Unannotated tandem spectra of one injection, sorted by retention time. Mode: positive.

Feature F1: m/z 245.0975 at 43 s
95.0846; 4
102.0911; 7
124.1184; 5
128.1022; 7
132.9614; 7
145.9313; 5
166.9180; 6
172.9867; 5
198.9777; 3
215.9998; 11
216.9439; 8
222.9304; 7
229.9619; 3
238.9130; 10
245.0986; 100

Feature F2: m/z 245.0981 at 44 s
102.0881; 4
103.0938; 8
116.9598; 8
123.1130; 8
127.9938; 5
134.9044; 3
174.9840; 5
177.9996; 4
184.9684; 9
186.0795; 5
223.0715; 5
227.0112; 10
241.8438; 8
245.0979; 100

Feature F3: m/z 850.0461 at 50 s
208.9612; 3
212.9159; 7
230.9240; 3
234.9642; 4
236.9567; 5
237.9416; 4
243.9448; 6
245.9339; 10
246.9203; 10
247.9354; 5
248.9106; 7
271.9370; 3
276.9710; 3
299.9285; 4
317.9393; 4
384.8767; 3
431.9499; 5
451.9511; 4
452.9465; 3
509.2244; 4
543.9637; 6
563.9630; 6
583.9661; 3
600.7491; 3
675.9883; 6
695.9630; 3
762.1404; 3
808.0034; 100
808.9966; 10
850.0494; 17

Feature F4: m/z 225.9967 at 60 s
94.0708; 15
113.9644; 17
134.9414; 13
140.9712; 17
144.9631; 18
156.9776; 14
157.9808; 8
159.9664; 11
160.0359; 19
174.9864; 31
179.9545; 15
181.0095; 19
184.9665; 100
186.9575; 11
202.9720; 16
203.0113; 15
203.9475; 14
205.8914; 11
213.9393; 13
224.1344; 5

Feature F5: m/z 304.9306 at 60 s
102.9743; 16
152.9087; 4
199.1688; 6
205.0734; 11
227.2056; 14
243.9012; 9
246.9023; 17
253.8803; 7
257.0336; 6
263.1945; 10
263.9055; 69
264.8779; 7
264.9262; 14
265.9117; 13
270.9115; 8
274.9866; 6
281.9160; 100
281.9538; 3
282.9200; 12
285.8942; 11
288.2421; 7
298.8660; 7
299.9127; 5
303.1416; 52

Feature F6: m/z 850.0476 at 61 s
83.0204; 3
146.0179; 5
154.9953; 4
185.9503; 6
228.9083; 4
245.9325; 6
246.9175; 8
267.9375; 4
292.9169; 4
299.9310; 9
344.9505; 3
359.9452; 5
411.9438; 3
431.9411; 5
543.9619; 5
592.1925; 3
614.7992; 3
675.9825; 18
676.9592; 4
693.9897; 5
710.2753; 3
745.1357; 3
789.9938; 3
808.0050; 100
809.0049; 20
809.9943; 3
810.9995; 3
850.0508; 21

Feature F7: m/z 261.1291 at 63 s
155.9757; 16
160.9069; 4
178.9480; 10
185.2126; 12
187.9828; 14
199.1621; 10
208.9252; 9
214.9324; 6
217.0351; 12
236.9476; 7
237.0226; 7
237.9438; 9
254.8965; 6
254.9569; 10
255.9539; 13
259.1169; 8
261.1284; 100

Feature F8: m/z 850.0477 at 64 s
95.0113; 6
154.9933; 4
166.9483; 3
175.9865; 4
185.9493; 4
212.9155; 7
226.9649; 4
228.9131; 3
244.9259; 4
245.9382; 12
246.9254; 5
264.9262; 3
267.9091; 3
297.9351; 4
308.9474; 3
351.9314; 3
411.9464; 3
525.9302; 4
543.9608; 5
563.9689; 9
657.9700; 3
670.8517; 3
675.9899; 18
756.6669; 4
807.6903; 4
807.8253; 6
807.9998; 100
808.9982; 22
810.0056; 4

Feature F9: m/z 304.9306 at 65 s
120.9807; 15
168.9256; 15
206.8595; 23
214.9582; 12
226.8935; 27
227.9024; 8
228.0495; 13
228.8916; 20
248.8853; 15
262.0319; 13
263.9033; 100
264.1599; 6
264.9008; 31
281.9124; 34
285.2780; 7
286.9166; 13
287.9580; 18
303.1439; 86
303.1899; 11

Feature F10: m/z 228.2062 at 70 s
81.1106; 25
90.9767; 12
117.9523; 12
118.9415; 11
123.9444; 8
129.9486; 19
135.9464; 15
136.9398; 8
145.9330; 18
146.9590; 27
147.0074; 5
153.9576; 25
160.9093; 12
163.9391; 27
170.0251; 22
181.9499; 49
182.0486; 6
186.9521; 19
204.9667; 100
205.9387; 8
209.8293; 7
210.9551; 12
216.9590; 10
223.8889; 11

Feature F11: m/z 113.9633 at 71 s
90.9474; 100
113.9638; 100

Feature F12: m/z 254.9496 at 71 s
84.9629; 18
87.0422; 15
137.0954; 12
169.9341; 32
174.1111; 14
177.9064; 10
183.9167; 11
183.9445; 11
186.9325; 10
187.0201; 22
187.0642; 9
189.1912; 5
195.9105; 10
203.9367; 16
204.9450; 6
205.9410; 11
213.9208; 100
213.9566; 7
214.0293; 8
214.0952; 5
214.9190; 8
216.0472; 5
219.9334; 9
221.9540; 14
231.9131; 13
231.9381; 42
232.1459; 7
233.0941; 13
236.9428; 18
239.1454; 10
248.9421; 12
250.9411; 18

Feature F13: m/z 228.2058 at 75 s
81.0690; 10
111.1180; 10
112.9042; 11
113.0952; 12
114.9698; 25
118.9449; 15
120.0304; 15
128.9495; 31
138.9622; 12
142.9645; 11
153.9668; 19
155.9778; 12
156.9761; 13
157.9756; 12
158.9941; 20
163.9462; 40
164.9011; 15
164.9354; 18
167.9162; 11
176.9706; 14
181.9474; 100
182.0139; 12
184.9990; 20
185.9265; 12
185.9723; 12
185.9938; 15
186.9613; 61
187.1124; 14
193.9976; 10
198.9582; 12
200.0357; 16
203.9823; 11
204.9674; 82
208.9425; 12
211.0558; 11
225.0584; 10

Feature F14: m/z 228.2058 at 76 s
97.9681; 11
118.9416; 22
120.9538; 10
128.9514; 8
136.9584; 16
137.9619; 9
141.9583; 16
146.1062; 5
153.9516; 12
163.9404; 43
164.9464; 15
174.9837; 13
181.9508; 100
184.9330; 11
186.9564; 33
187.9492; 11
202.9775; 9
203.9399; 27
204.9668; 27
213.0011; 10
217.1047; 12
222.0236; 9

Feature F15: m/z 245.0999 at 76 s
145.0088; 8
159.9884; 9
176.9652; 6
178.1243; 10
181.0112; 5
198.9562; 6
201.1819; 7
205.1297; 67
221.1386; 10
226.2174; 8
230.1050; 9
243.0848; 7
245.1004; 100

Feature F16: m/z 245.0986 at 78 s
84.9593; 8
107.0831; 7
157.1463; 10
175.9715; 8
202.8700; 17
205.1304; 100
226.1764; 4
227.8450; 5
234.9372; 9
245.0973; 90

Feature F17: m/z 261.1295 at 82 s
159.0760; 6
182.9115; 4
199.1667; 5
210.9229; 5
219.0552; 8
225.0301; 3
236.9444; 3
237.0259; 3
237.8991; 6
237.9431; 5
238.8778; 6
254.9498; 11
261.1290; 100

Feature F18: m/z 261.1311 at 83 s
120.9649; 81
133.9691; 72
196.1854; 36
203.0154; 83
206.9054; 100
207.8705; 78
216.9713; 94
220.8841; 100
236.9529; 83
254.9656; 72
255.9460; 75
258.1928; 69
259.1107; 83

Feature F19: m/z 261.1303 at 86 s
105.0683; 31
112.9914; 80
158.0649; 87
178.9867; 53
187.9891; 93
191.9057; 49
196.9253; 100
200.9119; 53
205.8747; 60
232.7742; 71
234.9544; 87
236.9470; 89
244.9339; 80
254.9493; 53
259.1082; 84

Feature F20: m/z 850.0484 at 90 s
175.9862; 8
212.9240; 6
243.9396; 5
245.9327; 8
248.9158; 4
254.9730; 3
256.9666; 3
266.9308; 9
274.0312; 3
357.9472; 3
391.9447; 3
451.9505; 4
543.9642; 5
563.9739; 5
593.0278; 4
674.7638; 3
675.9679; 7
807.9980; 100
809.0128; 11
850.0428; 13

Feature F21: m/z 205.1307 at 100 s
128.9465; 10
137.0128; 12
146.9731; 8
163.9359; 4
168.9157; 12
178.0877; 7
178.1182; 30
181.9459; 9
205.1283; 100

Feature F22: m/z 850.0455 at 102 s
173.0111; 3
175.9892; 4
182.9664; 5
212.9224; 4
232.9168; 3
237.9414; 3
245.9378; 7
246.9176; 5
248.9105; 6
254.9780; 6
263.9409; 3
293.9716; 3
299.9259; 5
317.9366; 5
319.9380; 7
359.9421; 6
381.9640; 3
437.7542; 4
486.1812; 3
563.9598; 5
564.9658; 5
583.9756; 3
584.9641; 5
642.3802; 4
642.7842; 3
657.9325; 3
675.9777; 11
676.9936; 5
710.3395; 3
807.8735; 8
808.0050; 100
808.8972; 3
809.0001; 22
809.9385; 3
810.0044; 7
850.0479; 12

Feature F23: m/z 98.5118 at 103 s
86.9438; 9
87.0045; 54
96.0094; 100

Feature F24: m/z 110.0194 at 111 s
77.9983; 23
87.0038; 100
96.0098; 69
110.0185; 15

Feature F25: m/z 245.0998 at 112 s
146.9649; 92
147.0240; 89
180.9270; 63
186.9177; 68
187.9105; 74
209.9222; 100
221.0780; 58
233.9314; 76
234.9508; 71

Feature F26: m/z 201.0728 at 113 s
90.9490; 6
112.0756; 6
113.9634; 9
114.9709; 32
128.9505; 31
135.9432; 24
140.9540; 19
143.9871; 6
146.9635; 16
150.9491; 8
150.9733; 17
153.9528; 6
155.9749; 9
156.1416; 13
156.9709; 10
158.9598; 15
159.9661; 8
168.9623; 8
169.1037; 11
174.9830; 9
176.9727; 100
177.8610; 8
181.9850; 7
191.9400; 4
192.9966; 10
194.9859; 16
195.0129; 3
195.9948; 7

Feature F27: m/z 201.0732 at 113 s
85.9678; 12
90.9381; 12
95.0804; 5
105.9340; 14
107.9506; 8
114.9689; 16
117.9342; 15
124.9661; 10
128.9509; 10
140.0695; 9
146.9599; 24
153.9512; 15
155.9744; 6
158.9585; 45
160.9695; 14
165.1242; 10
169.9759; 8
174.9802; 15
175.0195; 15
176.9743; 100
177.0428; 4
177.9716; 6
181.9828; 12
186.9271; 5
190.9544; 7
191.9320; 6
194.9887; 10
195.9657; 13

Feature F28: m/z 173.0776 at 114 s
84.9585; 5
99.0051; 2
105.0688; 2
109.1036; 2
118.9458; 2
122.0181; 2
126.9211; 2
131.9496; 3
143.9967; 2
149.9348; 2
150.0113; 17
151.8607; 1
151.9393; 3
153.9548; 1
154.9693; 2
155.1027; 2
167.9535; 3
173.0768; 100

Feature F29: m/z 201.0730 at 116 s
81.0338; 10
85.0639; 8
109.1048; 10
113.0584; 8
114.9728; 9
115.9751; 16
118.9381; 12
119.9458; 5
123.0777; 10
128.9521; 19
129.9566; 11
132.9569; 15
135.9506; 21
146.9568; 47
152.0416; 8
153.9617; 24
158.9628; 23
165.0677; 16
174.9820; 19
176.9720; 100
177.9588; 19
178.1091; 9
178.9800; 8
179.9751; 11
181.9799; 9
194.9884; 60
195.9081; 11
201.0718; 32

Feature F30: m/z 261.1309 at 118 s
116.9419; 6
134.9410; 5
147.9145; 5
162.9932; 9
181.0360; 3
188.9569; 6
199.1631; 10
205.8000; 3
217.0674; 7
217.1598; 3
218.9338; 5
223.8900; 6
235.0786; 5
236.9475; 12
255.9511; 4
258.8464; 4
261.1279; 100

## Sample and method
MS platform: maXis
This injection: run type: blank
Dataset: AMG 500 09202016
